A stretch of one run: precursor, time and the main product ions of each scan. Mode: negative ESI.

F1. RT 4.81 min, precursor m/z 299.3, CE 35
strong (>30%): 154.2 196.4 299.4
medium (5-30%): 217.2

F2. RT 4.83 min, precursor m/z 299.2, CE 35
strong (>30%): 196.3 299.6
medium (5-30%): 238.3
weak (<5%): 239.1 278.3

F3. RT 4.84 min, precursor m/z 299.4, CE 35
strong (>30%): 154.3 299.6
medium (5-30%): 196.2 197.0 238.0

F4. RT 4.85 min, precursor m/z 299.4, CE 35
strong (>30%): 154.3 196.4
medium (5-30%): 196.9 253.0

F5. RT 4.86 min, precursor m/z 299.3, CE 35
strong (>30%): 299.6
medium (5-30%): 154.2
weak (<5%): 262.9

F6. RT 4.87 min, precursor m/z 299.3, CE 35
strong (>30%): 154.3 196.4 238.4 299.3
medium (5-30%): 136.3 178.2

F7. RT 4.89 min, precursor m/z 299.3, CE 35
strong (>30%): 154.3 196.3 238.4
medium (5-30%): 155.1 196.9 252.2

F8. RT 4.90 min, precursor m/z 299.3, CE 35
strong (>30%): 154.3 299.6
medium (5-30%): 196.4

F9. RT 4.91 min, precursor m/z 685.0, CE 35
strong (>30%): 685.0
medium (5-30%): 298.4 366.6 380.5 392.8 402.6 456.4 460.6 480.4 483.3 504.6 520.5 540.4 544.6 644.6 664.6
weak (<5%): 310.4 311.8 330.3 344.5 376.5 384.4 394.4 412.5 500.4 538.3 604.5 624.6

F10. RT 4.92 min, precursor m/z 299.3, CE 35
strong (>30%): 196.3 238.5
medium (5-30%): 154.3

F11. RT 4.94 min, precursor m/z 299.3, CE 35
strong (>30%): 238.4 299.7
medium (5-30%): 154.2 196.4
weak (<5%): 255.3

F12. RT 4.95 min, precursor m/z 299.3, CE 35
strong (>30%): 154.2 196.3 238.5 299.4
weak (<5%): 280.3

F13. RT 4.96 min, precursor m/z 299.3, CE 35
strong (>30%): 299.5
medium (5-30%): 154.3 196.4 238.3
weak (<5%): 154.9 280.8

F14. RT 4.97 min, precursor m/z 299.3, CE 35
strong (>30%): 154.1 196.4 238.5
medium (5-30%): 237.9
weak (<5%): 197.0

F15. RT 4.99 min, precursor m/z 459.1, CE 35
strong (>30%): 330.3 334.4 354.5 358.5 374.4 378.4 398.6 414.6 418.3 438.4
medium (5-30%): 175.0 220.5 266.4 270.4 294.2 298.5 300.5 310.4 312.2 314.4 326.3 332.3 350.8 352.2 370.3 386.3 412.5 443.6

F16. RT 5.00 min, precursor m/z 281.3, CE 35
strong (>30%): 176.4 200.1 216.4 220.4 221.5 232.3 234.4 240.4 260.3 281.5
medium (5-30%): 128.4 154.3 168.5 194.2 196.6 197.7 212.2 232.8 236.3

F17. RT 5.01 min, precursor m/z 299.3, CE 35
strong (>30%): 136.2 154.3 299.5
medium (5-30%): 154.8 180.0 196.2 278.3

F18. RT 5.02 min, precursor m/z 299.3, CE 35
strong (>30%): 154.3 196.4 238.5
medium (5-30%): 258.2

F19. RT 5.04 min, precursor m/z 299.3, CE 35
strong (>30%): 154.2 196.3 238.3
medium (5-30%): 197.2 205.2

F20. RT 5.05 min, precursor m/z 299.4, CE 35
strong (>30%): 154.2 299.4
medium (5-30%): 155.1 196.3 196.9 238.2 297.7

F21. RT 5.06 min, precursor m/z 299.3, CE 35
strong (>30%): 154.4 196.4
medium (5-30%): 175.2 238.3 253.2
weak (<5%): 136.1

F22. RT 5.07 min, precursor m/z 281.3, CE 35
strong (>30%): 166.2 220.5 236.6 260.4
medium (5-30%): 154.3 172.5 176.6 184.3 194.5 196.1 204.3 216.3 232.4 234.6 240.4 262.7
weak (<5%): 241.1

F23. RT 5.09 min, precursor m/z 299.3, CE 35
strong (>30%): 154.2 196.3 238.7
medium (5-30%): 210.2

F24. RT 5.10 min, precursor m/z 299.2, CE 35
strong (>30%): 154.4 196.3 238.6
medium (5-30%): 218.2

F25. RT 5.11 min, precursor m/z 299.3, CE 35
strong (>30%): 154.4

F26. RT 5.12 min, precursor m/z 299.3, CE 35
strong (>30%): 196.4

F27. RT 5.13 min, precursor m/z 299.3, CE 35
strong (>30%): 154.3 299.5

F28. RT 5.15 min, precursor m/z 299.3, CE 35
strong (>30%): 299.5
medium (5-30%): 196.2

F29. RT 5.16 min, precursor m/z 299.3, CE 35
strong (>30%): 154.3 299.5
medium (5-30%): 238.6

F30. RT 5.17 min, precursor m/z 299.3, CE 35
strong (>30%): 136.3 154.2 196.4
medium (5-30%): 155.0 238.4 278.3

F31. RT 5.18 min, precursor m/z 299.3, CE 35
strong (>30%): 196.2 299.5
medium (5-30%): 238.5

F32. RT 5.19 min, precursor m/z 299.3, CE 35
strong (>30%): 154.4 196.4 252.4 299.5

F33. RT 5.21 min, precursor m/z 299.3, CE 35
strong (>30%): 196.2 299.6
medium (5-30%): 154.3 238.3

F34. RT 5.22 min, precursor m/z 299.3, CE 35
strong (>30%): 238.4
medium (5-30%): 154.2

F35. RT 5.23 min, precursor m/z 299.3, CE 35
strong (>30%): 154.2

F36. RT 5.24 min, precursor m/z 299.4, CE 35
strong (>30%): 196.3 299.5
medium (5-30%): 238.2
weak (<5%): 186.2 278.2

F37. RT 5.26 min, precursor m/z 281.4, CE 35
strong (>30%): 176.5 196.4 220.4 221.4 240.3 260.4 281.4
medium (5-30%): 116.2 124.2 128.3 136.7 156.3 164.1 171.2 192.1 204.1 212.4 215.2 216.0 217.0 234.5 236.3 236.9 237.5 238.1 241.0 253.1 261.7

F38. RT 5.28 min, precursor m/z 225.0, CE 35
strong (>30%): 204.4
medium (5-30%): 110.4 136.0 140.3 158.3 164.2 176.4 180.5 184.5 196.1
weak (<5%): 120.8 150.2 152.2 155.4 156.2 160.4 206.2 208.4

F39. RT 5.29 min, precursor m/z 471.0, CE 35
strong (>30%): 300.5 306.5 330.5 346.4 350.4 364.5 366.5 370.4 390.4 410.4 430.4 450.4
medium (5-30%): 258.3 262.3 297.5 298.2 304.4 312.5 318.5 322.5 324.5 326.4 342.2 344.3 362.3 382.5 386.5 452.4

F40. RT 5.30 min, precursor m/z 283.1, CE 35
strong (>30%): 154.3 158.3 168.3 178.4 180.1 180.9 194.2 198.2 202.3 216.5 218.3 222.3 238.5 242.4 254.3 262.4 264.8
medium (5-30%): 132.3 152.5 170.1 174.4 214.4 234.2 283.4
weak (<5%): 116.0 179.0

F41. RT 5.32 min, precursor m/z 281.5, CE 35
strong (>30%): 235.1 281.4
medium (5-30%): 172.5 177.5 180.3 191.2 196.4 197.4 205.0 215.5 219.3 221.4 241.4 253.2 260.5 261.4
weak (<5%): 110.4 166.2 176.5 181.3 217.1 220.4 235.9 237.3 241.0 262.3

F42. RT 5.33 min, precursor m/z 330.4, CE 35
strong (>30%): 310.4 330.5
medium (5-30%): 112.1 171.4 182.3 206.6 216.3 226.3 234.4 290.3
weak (<5%): 194.7 202.2 204.3 220.3 232.3 235.3 243.4 269.4 270.3 281.7 282.3 283.6 311.6 312.4

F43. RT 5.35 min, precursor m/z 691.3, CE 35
strong (>30%): 436.7 448.7 655.0
medium (5-30%): 282.5 322.3 340.5 342.5 346.6 356.3 376.8 378.5 394.7 406.5 422.2 460.4 462.5 482.5 570.6 590.5 610.5 630.4 670.7
weak (<5%): 300.9 304.4 442.5 464.5 474.7 486.5

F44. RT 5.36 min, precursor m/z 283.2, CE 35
strong (>30%): 176.2 194.5 198.4 216.2 222.4 238.6 242.5 262.4 264.3 283.5
medium (5-30%): 116.4 154.3 170.4 174.4 178.4 180.0 184.5 202.7 210.2 214.5
weak (<5%): 196.9

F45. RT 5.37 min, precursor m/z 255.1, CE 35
strong (>30%): 170.3 190.5 214.4 234.3
medium (5-30%): 122.2 142.2 143.0 146.5 150.4 152.4 166.3 168.5 168.9 174.6 188.5 194.3 208.2 210.4 226.8 236.3
weak (<5%): 226.0

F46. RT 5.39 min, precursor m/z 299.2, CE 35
strong (>30%): 154.4 196.4 238.5
medium (5-30%): 214.3 252.5 252.8 258.6 270.3 278.4 280.6
weak (<5%): 234.2 296.9

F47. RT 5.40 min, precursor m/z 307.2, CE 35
strong (>30%): 218.4 242.3 246.3 260.4 262.5 266.4 286.4
medium (5-30%): 144.2 154.4 156.5 158.2 160.1 176.2 182.7 194.4 202.4 203.3 214.2 216.2 216.7 222.5 238.4 240.2 268.8
weak (<5%): 180.0 200.3 258.2 287.1

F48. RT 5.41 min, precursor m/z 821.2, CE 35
strong (>30%): 340.4 384.4 386.4 398.4 412.5 432.5 440.5 490.4 500.5 524.8 536.4 546.5 548.6 552.6 557.4 596.7 636.7 720.7 740.7 821.1
medium (5-30%): 362.6 366.2 396.3 404.3 460.4 512.6 586.5 610.6

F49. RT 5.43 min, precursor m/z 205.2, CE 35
strong (>30%): 116.4 120.4 122.5 140.4 154.3 162.7 164.3 184.4 205.3
medium (5-30%): 112.3 136.3 158.2 160.1 176.5

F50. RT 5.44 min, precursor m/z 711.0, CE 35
strong (>30%): 378.5 428.4 458.4 486.6 506.6 566.5 590.6 670.7 690.7 710.7
medium (5-30%): 346.4 370.4 372.4 374.7 396.5 418.3 448.7 454.2 456.4 466.5 478.6 490.3 496.4 500.6 504.4 510.3 550.6 570.5

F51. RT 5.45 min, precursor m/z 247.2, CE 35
strong (>30%): 200.5 206.3 226.4
medium (5-30%): 112.0 118.2 130.2 132.3 134.2 140.3 162.4 176.8 178.2 178.6 182.5 198.4 201.6 202.4 203.5 228.5
weak (<5%): 160.9 174.2

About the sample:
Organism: Mus musculus
Instrument: ABI Sciex 5500 QTrap
Study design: Lipidomics of mouse embryonic lenses at E18.5 comparing Gpx4 knockout with wild type to test how GPX4 loss affects phospholipids and oxidized phospholipids. Four pooled lens samples per genotype were each acquired with three scan types.
Time: embryonic day 18.5
Genotype: Gpx4 knockout
Method: EMS with IDA, negative mode, C18
Material: embryonic eye lens
Run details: sample source: Eye lens tissue
Dataset: Deficiency in glutathione peroxidase 4 (GPX4) results in abnormal lens development and newborn cataract
